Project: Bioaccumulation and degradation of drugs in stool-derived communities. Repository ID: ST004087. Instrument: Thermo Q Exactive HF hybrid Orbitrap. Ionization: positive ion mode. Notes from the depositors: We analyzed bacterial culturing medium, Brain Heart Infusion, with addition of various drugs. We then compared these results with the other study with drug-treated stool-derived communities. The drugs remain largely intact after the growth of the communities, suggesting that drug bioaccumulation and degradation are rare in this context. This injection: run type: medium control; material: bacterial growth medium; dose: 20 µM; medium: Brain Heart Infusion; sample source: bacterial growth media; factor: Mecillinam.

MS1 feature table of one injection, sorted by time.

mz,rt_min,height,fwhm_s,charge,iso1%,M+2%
201.1023,1.39,1.8e6,9,-,-,-
322.0485,1.39,1.7e6,6,-,-,-
136.0618,1.39,9.6e5,9,-,-,-
397.2447,1.39,9.1e5,8,-,-,-
169.1336,1.39,8.2e5,9,-,-,-
172.0969,1.39,7.5e5,16,-,-,-
507.1176,1.39,6.6e5,4,1,30,-
255.1340,1.39,5.1e5,10,-,-,-
286.1762,1.39,4.1e5,14,-,-,-
232.1189,1.39,3.6e5,17,-,-,-
72.0813,1.40,2.1e6,30,-,-,-
492.1179,1.40,1.0e6,5,1,22,-
158.1540,1.40,6.3e5,51,-,-,-
263.1504,1.40,5.2e5,20,-,-,-
430.2666,1.40,6.9e5,9,-,-,-
273.1598,1.40,4.9e5,7,1,27,-
107.0706,1.41,9.3e5,67,-,-,-
142.0976,1.41,8.0e5,7,-,-,-
253.1911,1.41,4.6e5,11,-,-,-
254.1025,1.41,4.1e5,6,-,-,-
203.1027,1.41,3.6e5,9,-,-,-
436.2248,1.41,3.4e5,8,-,-,-
451.1955,1.41,3.4e5,8,-,-,-
316.1293,1.42,1.5e6,6,1,18,-
60.0450,1.44,2.8e6,5,-,-,-
435.2216,1.44,1.5e6,9,-,-,-
246.1125,1.44,1.3e6,10,1,15,-
193.1336,1.44,1.0e6,12,-,-,-
127.0616,1.44,7.7e5,7,-,-,-
213.1003,1.44,7.5e5,8,-,-,-
84.0448,1.44,4.6e5,10,-,-,-
299.0325,1.44,4.4e5,7,-,-,-
112.0760,1.44,3.7e5,8,-,-,-
469.2297,1.44,3.5e5,7,-,-,-
250.0589,1.44,6.3e5,7,-,-,-
390.2024,1.44,4.0e5,10,-,-,-
215.1025,1.45,1.6e6,15,1,10,-
248.1028,1.45,1.2e6,8,1,14,-
110.0352,1.45,9.0e5,7,-,-,-
384.3473,1.45,6.1e5,35,1,34,-
125.0711,1.46,4.6e6,24,-,-,-
128.0820,1.46,3.0e6,7,1,6,-
413.2396,1.46,2.1e6,12,1,22,-
200.0918,1.46,1.4e6,14,-,-,-
312.0277,1.46,1.2e6,7,1,12,-
225.1598,1.46,1.1e6,11,-,-,-
222.0873,1.46,5.1e5,10,-,-,-
200.1646,1.46,4.8e5,14,-,-,-
128.0455,1.46,4.7e5,6,-,-,-
218.1024,1.47,4.4e6,5,1,9,-
104.1073,1.47,2.7e6,2,-,-,-
240.0842,1.47,4.6e5,5,-,-,-
565.5667,1.47,3.7e5,30,-,-,-
417.1416,1.47,3.4e5,5,-,-,-
395.1597,1.48,5.9e5,4,-,-,-
307.1501,1.48,5.8e5,12,-,-,-
206.0458,1.49,1.9e6,8,-,-,-
312.1344,1.50,1.9e6,12,1,15,-
222.0198,1.50,7.0e5,9,-,-,-
186.0761,1.50,6.6e5,11,-,-,-
104.1073,1.51,3.7e6,2,1,5,-
118.0653,1.51,1.6e6,11,-,-,-
127.0391,1.51,1.1e6,10,-,-,-
259.1441,1.51,7.1e5,15,-,-,-
454.2302,1.51,4.1e5,5,-,-,-
572.3081,1.51,7.4e5,11,-,-,-
125.0711,1.52,3.7e6,3,-,-,-
185.0672,1.52,1.8e6,8,1,14,-
178.0976,1.52,1.5e6,9,-,-,-
218.0847,1.52,1.0e6,8,-,-,-
150.0914,1.52,7.0e5,16,-,-,-
181.0608,1.53,1.2e6,7,-,-,-
198.0875,1.53,7.3e5,7,-,-,-
558.2925,1.53,4.1e5,12,-,-,-
104.1073,1.54,4.0e6,4,-,-,-
154.0863,1.54,2.7e6,9,1,12,-
267.1453,1.54,2.7e6,10,-,-,-
118.1229,1.54,1.7e6,7,-,-,-
290.1534,1.54,1.5e6,7,1,14,-
186.0597,1.54,1.4e6,8,-,-,-
181.0972,1.54,1.4e6,9,1,11,-
142.1227,1.54,1.2e6,10,1,11,-
229.1222,1.54,9.4e5,5,-,-,-
287.1636,1.54,6.0e5,6,-,-,-
183.0765,1.54,5.4e5,8,-,-,-
130.0864,1.55,3.3e6,9,1,7,-
191.0486,1.55,2.9e6,6,1,7,6
144.1020,1.55,7.8e5,13,-,-,-
195.1229,1.55,4.0e5,37,-,-,-
61.2732,1.55,3.5e5,7,-,-,-
154.0500,1.55,3.5e5,6,-,-,-
94.0655,1.55,2.5e6,2,-,-,-
267.0775,1.55,9.5e5,10,-,-,-
426.1905,1.55,8.0e5,6,-,-,-
433.1752,1.55,4.3e5,5,-,-,-
84.0812,1.56,2.1e6,19,-,-,-
230.0482,1.56,1.5e6,6,1,11,-
332.2003,1.56,9.5e5,5,1,18,-
305.1530,1.56,4.8e5,3,-,-,-
134.0965,1.56,4.3e5,10,-,-,-
188.0918,1.56,4.2e5,13,-,-,-
174.0762,1.56,3.8e5,4,-,-,-
101.1077,1.57,1.0e6,7,-,-,-
366.1848,1.57,8.8e5,3,-,-,-
224.9957,1.57,5.1e5,8,-,-,-
71.0860,1.57,4.7e5,6,-,-,-
204.0868,1.57,4.5e5,9,-,-,-
268.1487,1.57,3.9e5,8,-,-,-
202.1802,1.57,3.9e5,18,-,-,-
121.0762,1.57,2.0e6,5,-,-,-
154.0975,1.57,1.8e6,6,1,10,-
237.1598,1.57,1.5e6,8,-,-,-
145.0761,1.57,1.4e6,6,-,-,-
98.0968,1.57,1.3e6,7,-,-,-
225.1234,1.57,9.6e5,12,-,-,-
130.1228,1.57,9.2e5,7,-,-,-
138.0914,1.57,8.0e5,10,-,-,-
248.1127,1.57,5.7e5,9,-,-,-
273.1235,1.57,4.8e5,6,-,-,-
202.1438,1.57,3.6e5,11,-,-,-
196.0970,1.57,3.4e5,9,-,-,-
192.1496,1.58,3.7e5,6,-,-,-
310.1761,1.58,3.5e5,6,-,-,-
319.1184,1.59,3.8e6,4,1,10,-
94.0655,1.59,4.4e6,4,1,7,-
380.1500,1.59,1.3e6,4,1,20,-
110.0797,1.59,1.2e6,9,-,-,-
185.0921,1.59,6.3e5,10,-,-,-
361.1735,1.59,4.5e5,4,-,-,-
72.0813,1.60,1.8e6,9,-,-,-
257.1284,1.60,7.9e5,9,-,-,-
417.0957,1.60,7.8e5,4,-,-,-
215.9955,1.60,5.1e5,4,-,-,-
316.1497,1.60,4.2e5,9,-,-,-
201.0870,1.60,3.5e5,6,-,-,-
148.0969,1.61,3.4e6,9,-,-,-
60.0450,1.61,3.3e6,8,-,-,-
211.1078,1.61,1.7e6,4,1,15,14
136.0552,1.61,1.7e6,2,-,-,-
623.3400,1.61,7.8e5,7,1,49,-
136.0507,1.61,6.9e5,2,-,-,-
373.2448,1.61,5.6e5,5,-,-,-
88.0761,1.61,5.4e5,24,-,-,-
350.1692,1.61,3.9e5,17,-,-,-
423.1322,1.61,3.3e5,5,-,-,-
463.2415,1.62,2.2e6,4,1,35,-
197.1285,1.62,1.4e6,7,-,-,-
570.3137,1.62,1.2e6,4,1,31,-
374.1746,1.62,7.9e5,6,1,22,-
449.2757,1.62,3.9e5,2,-,-,-
138.0623,1.62,3.5e5,7,-,-,-
195.1493,1.62,1.4e6,9,1,16,-
209.1285,1.62,1.1e6,8,-,-,-
360.2129,1.62,7.3e5,7,-,-,-
228.1343,1.62,6.0e5,8,-,-,-
439.2555,1.62,5.9e5,9,-,-,-
288.1917,1.62,5.7e5,6,-,-,-
379.1065,1.62,5.0e5,3,-,-,-
345.2136,1.62,4.2e5,6,-,-,-
117.0661,1.62,4.0e5,5,-,-,-
141.1023,1.63,2.6e6,6,-,-,-
140.0819,1.63,2.2e6,5,-,-,-
315.1452,1.63,1.3e6,6,-,-,-
232.1446,1.63,1.1e6,7,-,-,-
539.1804,1.63,8.1e5,4,-,-,-
343.0590,1.63,7.3e5,8,1,32,-
155.1179,1.63,7.1e5,7,-,-,-
236.1646,1.63,6.2e5,3,-,-,-
384.0854,1.63,5.9e5,7,-,-,-
244.1310,1.63,4.7e5,5,-,-,-
592.2952,1.63,4.3e5,4,-,-,-
250.1287,1.63,3.7e5,9,-,-,-
432.1080,1.63,3.7e5,3,-,-,-
338.0798,1.64,1.2e6,6,-,-,-
227.1501,1.64,1.1e6,6,-,-,-
100.1174,1.64,9.6e5,6,-,-,-
284.1606,1.64,8.4e5,7,-,-,-
271.1661,1.64,8.2e5,12,-,-,-
235.9867,1.64,7.1e5,5,-,-,-
376.1868,1.64,6.5e5,7,-,-,-
275.1602,1.64,6.1e5,10,-,-,-
315.1705,1.64,3.6e5,5,-,-,-
222.1126,1.64,4.2e6,6,1,14,-
165.1024,1.64,1.5e6,6,-,-,-
100.1300,1.64,1.3e6,2,-,-,-
507.2430,1.64,1.2e6,4,1,25,-
428.2144,1.64,1.2e6,3,-,-,-
277.0133,1.64,1.1e6,5,-,-,-
364.2231,1.64,7.2e5,4,-,-,-
60.7829,1.64,6.6e5,6,-,-,-
154.1057,1.64,6.3e5,6,-,-,-
100.1058,1.64,4.9e5,3,-,-,-
60.7838,1.64,4.9e5,4,-,-,-
265.1175,1.64,4.5e5,9,-,-,-
287.0697,1.64,4.4e5,6,-,-,-
221.1284,1.64,4.1e5,7,-,-,-
538.3237,1.64,3.7e5,5,-,-,-
146.0966,1.64,3.3e5,6,-,-,-
331.2241,1.64,3.3e5,7,-,-,-
354.1345,1.65,3.4e6,3,1,16,-
